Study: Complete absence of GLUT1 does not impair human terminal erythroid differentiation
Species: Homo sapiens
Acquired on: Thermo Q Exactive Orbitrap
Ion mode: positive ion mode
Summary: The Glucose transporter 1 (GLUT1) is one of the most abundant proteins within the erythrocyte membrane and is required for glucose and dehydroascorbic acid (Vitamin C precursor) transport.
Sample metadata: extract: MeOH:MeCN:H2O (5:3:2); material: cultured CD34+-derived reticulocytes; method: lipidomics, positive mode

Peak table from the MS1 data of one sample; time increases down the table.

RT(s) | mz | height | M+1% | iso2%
47 | 222.0050 | 5.1e4 | - | -
47 | 144.9273 | 3.8e4 | - | -
47 | 227.1059 | 3.2e4 | - | -
47 | 240.9753 | 3.1e4 | - | -
47 | 257.2333 | 3.0e4 | - | -
47 | 206.0274 | 2.8e4 | - | -
47 | 297.9258 | 2.8e4 | - | -
47 | 296.9281 | 2.6e4 | - | -
47 | 242.9617 | 2.4e4 | - | -
47 | 384.7715 | 2.2e4 | - | -
47 | 261.1097 | 2.2e4 | - | -
47 | 184.0455 | 2.1e4 | - | -
48 | 240.2318 | 9.7e4 | - | -
48 | 464.3365 | 6.7e4 | - | -
48 | 394.2946 | 6.2e4 | - | -
49 | 142.0349 | 5.3e4 | - | -
51 | 363.1566 | 1.8e4 | - | -
52 | 299.3056 | 5.6e4 | - | -
52 | 325.2007 | 4.6e4 | - | -
52 | 397.1411 | 1.6e4 | - | -
53 | 467.3956 | 8.5e4 | - | -
53 | 409.3424 | 3.3e4 | - | -
53 | 206.0774 | 3.0e4 | - | -
53 | 315.1905 | 1.9e4 | - | -
55 | 420.3318 | 1.6e5 | 23 | -
55 | 464.3581 | 7.9e4 | - | -
55 | 313.2735 | 5.5e4 | - | -
55 | 441.2611 | 4.9e4 | - | -
55 | 139.0179 | 2.0e4 | - | -
55 | 248.2373 | 1.5e4 | - | -
56 | 274.2739 | 1.2e5 | - | -
56 | 376.3056 | 9.0e4 | - | -
56 | 381.2610 | 6.4e4 | - | -
56 | 191.1794 | 6.2e4 | - | -
56 | 397.2356 | 6.2e4 | - | -
56 | 461.3582 | 4.1e4 | - | -
56 | 166.0514 | 4.1e4 | - | -
56 | 337.2348 | 3.8e4 | - | -
56 | 183.0615 | 3.6e4 | - | -
56 | 425.2872 | 3.2e4 | - | -
56 | 353.2086 | 2.9e4 | - | -
56 | 135.1169 | 2.2e4 | - | -
56 | 598.2622 | 2.0e4 | - | -
56 | 225.2212 | 2.0e4 | - | -
56 | 243.2179 | 2.0e4 | - | -
56 | 225.0719 | 1.6e4 | - | -
56 | 253.1432 | 1.4e4 | - | -
56 | 186.1125 | 1.4e4 | - | -
56 | 1041.2453 | 1.4e4 | - | -
56 | 237.1487 | 1.3e4 | - | -
57 | 271.2266 | 1.3e5 | 17 | -
57 | 293.2086 | 6.7e4 | - | -
57 | 417.3321 | 5.2e4 | - | -
57 | 202.0559 | 1.6e4 | - | -
57 | 449.3373 | 1.4e4 | - | -
57 | 908.2546 | 1.3e4 | - | -
59 | 379.2478 | 1.1e5 | - | -
59 | 222.0549 | 5.7e4 | - | -
59 | 224.0627 | 3.6e4 | - | -
59 | 225.0585 | 3.4e4 | - | -
59 | 175.9852 | 3.4e4 | - | -
59 | 199.0390 | 3.3e4 | - | -
59 | 241.0494 | 2.8e4 | - | -
59 | 311.2943 | 1.6e4 | - | -
59 | 155.1178 | 1.3e4 | - | -
59 | 299.1100 | 1.1e4 | - | -
60 | 158.1652 | 1.3e5 | 11 | -
60 | 167.0484 | 5.2e4 | - | -
60 | 179.0352 | 3.8e4 | - | -
60 | 983.2762 | 1.9e4 | - | -
60 | 239.9777 | 1.1e4 | - | -
61 | 380.2793 | 6.2e4 | - | -
61 | 158.0125 | 5.2e4 | - | -
61 | 176.9830 | 5.1e4 | - | -
61 | 307.1901 | 1.5e4 | - | -
61 | 669.2205 | 1.3e4 | - | -
62 | 244.1029 | 5.4e4 | - | -
62 | 352.2245 | 2.4e4 | - | -
62 | 355.2873 | 2.0e4 | - | -
62 | 243.1186 | 1.9e4 | - | -
62 | 217.1951 | 1.8e4 | - | -
62 | 179.1430 | 1.4e4 | - | -
62 | 1180.2081 | 1.4e4 | - | -
64 | 279.2318 | 1.0e5 | 17 | -
64 | 253.2161 | 4.7e4 | - | -
64 | 177.0911 | 2.1e4 | - | -
64 | 319.2249 | 1.6e4 | - | -
64 | 463.1307 | 1.2e4 | - | -
65 | 161.0658 | 4.5e4 | - | -
65 | 235.0498 | 2.6e4 | - | -
66 | 297.0824 | 1.3e5 | - | -
66 | 186.0794 | 8.6e4 | - | -
66 | 185.0820 | 5.8e4 | - | -
66 | 225.0428 | 4.5e4 | - | -
66 | 200.0229 | 3.9e4 | - | -
66 | 299.0617 | 3.9e4 | - | -
66 | 303.2317 | 3.5e4 | - | -
66 | 235.2056 | 3.3e4 | - | -
66 | 265.2161 | 3.0e4 | - | -
66 | 696.4443 | 2.8e4 | - | -
66 | 1119.2413 | 2.4e4 | - | -
66 | 403.2446 | 2.2e4 | - | -
66 | 237.2212 | 2.1e4 | - | -
66 | 166.0864 | 1.5e4 | - | -
66 | 132.1020 | 1.3e4 | - | -
66 | 969.2043 | 1.3e4 | - | -
66 | 277.1437 | 1.2e4 | - | -
68 | 277.2162 | 8.3e4 | - | -
68 | 295.2267 | 6.7e4 | - | -
68 | 294.1780 | 5.0e4 | - | -
68 | 252.2296 | 4.1e4 | - | -
68 | 317.2084 | 2.4e4 | - | -
68 | 365.1358 | 2.2e4 | - | -
68 | 478.2811 | 1.9e4 | - | -
68 | 343.1538 | 1.7e4 | - | -
68 | 192.1382 | 1.6e4 | - | -
68 | 188.1281 | 1.6e4 | - | -
68 | 1021.3046 | 1.6e4 | - | -
69 | 235.1694 | 7.6e4 | - | -
69 | 233.0543 | 5.3e4 | - | -
69 | 268.0608 | 1.6e4 | - | -
69 | 987.2347 | 1.5e4 | - | -
69 | 257.0041 | 1.5e4 | - | -
69 | 215.1643 | 1.4e4 | - | -
69 | 174.0310 | 1.3e4 | - | -
69 | 244.1907 | 1.2e4 | - | -
70 | 234.0521 | 1.0e5 | - | -
70 | 378.2402 | 8.1e4 | - | -
70 | 288.2897 | 6.5e4 | - | -
70 | 288.2532 | 5.6e4 | - | -
70 | 176.1393 | 4.1e4 | - | -
70 | 245.1409 | 4.0e4 | - | -
70 | 182.0317 | 2.3e4 | - | -
70 | 262.2528 | 2.0e4 | - | -
70 | 177.9807 | 1.6e4 | - | -
70 | 242.1238 | 1.5e4 | - | -
70 | 198.0438 | 1.5e4 | - | -
70 | 198.1489 | 1.4e4 | - | -
70 | 1042.2431 | 1.4e4 | - | -
70 | 179.1179 | 1.2e4 | - | -
72 | 202.9941 | 2.1e4 | - | -
72 | 626.2935 | 2.0e4 | - | -
72 | 1057.2790 | 1.8e4 | - | -
72 | 245.2335 | 1.4e4 | - | -
72 | 167.1180 | 1.3e4 | - | -
72 | 279.1484 | 1.3e4 | - | -
73 | 616.4629 | 1.3e5 | - | -
74 | 572.4368 | 1.6e5 | - | -
74 | 546.2828 | 1.3e5 | - | -
74 | 541.3524 | 1.0e5 | - | -
74 | 335.1253 | 7.8e4 | - | -
74 | 221.1537 | 7.1e4 | - | -
74 | 239.2004 | 2.3e4 | - | -
74 | 183.1380 | 1.8e4 | - | -
75 | 203.0763 | 1.7e4 | - | -
75 | 1040.2439 | 1.6e4 | - | -
75 | 261.1202 | 1.5e4 | - | -
77 | 248.0651 | 7.5e4 | - | -
77 | 290.2688 | 6.6e4 | - | -
77 | 297.2422 | 5.8e4 | - | -
77 | 246.1372 | 4.3e4 | - | -
77 | 163.1481 | 3.4e4 | - | -
77 | 151.0965 | 3.3e4 | - | -
77 | 250.0606 | 3.0e4 | - | -
77 | 200.0041 | 2.4e4 | - | -
77 | 192.0074 | 2.3e4 | - | -
77 | 233.0341 | 2.3e4 | - | -
77 | 140.9956 | 1.8e4 | - | -
78 | 205.0859 | 1.3e5 | - | -
78 | 317.1150 | 9.2e4 | - | -
78 | 231.0386 | 6.5e4 | - | -
78 | 202.0923 | 6.5e4 | - | -
78 | 190.0120 | 4.9e4 | - | -
78 | 265.1434 | 4.7e4 | - | -
78 | 172.9756 | 4.1e4 | - | -
78 | 216.0277 | 3.9e4 | - | -
78 | 365.2664 | 3.7e4 | - | -
78 | 249.0630 | 3.3e4 | - | -
78 | 263.1338 | 2.7e4 | - | -
78 | 217.0256 | 2.5e4 | - | -
78 | 185.0857 | 2.4e4 | - | -
78 | 192.0736 | 2.3e4 | - | -
78 | 202.1288 | 2.0e4 | - | -
78 | 341.1746 | 1.8e4 | - | -
78 | 232.0365 | 1.8e4 | - | -
78 | 305.2473 | 1.7e4 | - | -
78 | 462.2926 | 1.7e4 | - | -
78 | 269.1746 | 1.6e4 | - | -
79 | 550.2776 | 1.5e5 | 25 | -
79 | 281.1729 | 7.6e4 | - | -
79 | 185.1173 | 4.6e4 | - | -
79 | 273.1849 | 2.6e4 | - | -
79 | 1055.2972 | 1.8e4 | - | -
79 | 174.1125 | 1.8e4 | - | -
79 | 192.1094 | 1.8e4 | - | -
79 | 142.1227 | 1.6e4 | - | -
79 | 360.2080 | 1.5e4 | - | -
81 | 335.2791 | 1.0e5 | - | -
81 | 632.1709 | 7.8e4 | 47 | -
81 | 720.4106 | 2.1e4 | - | -
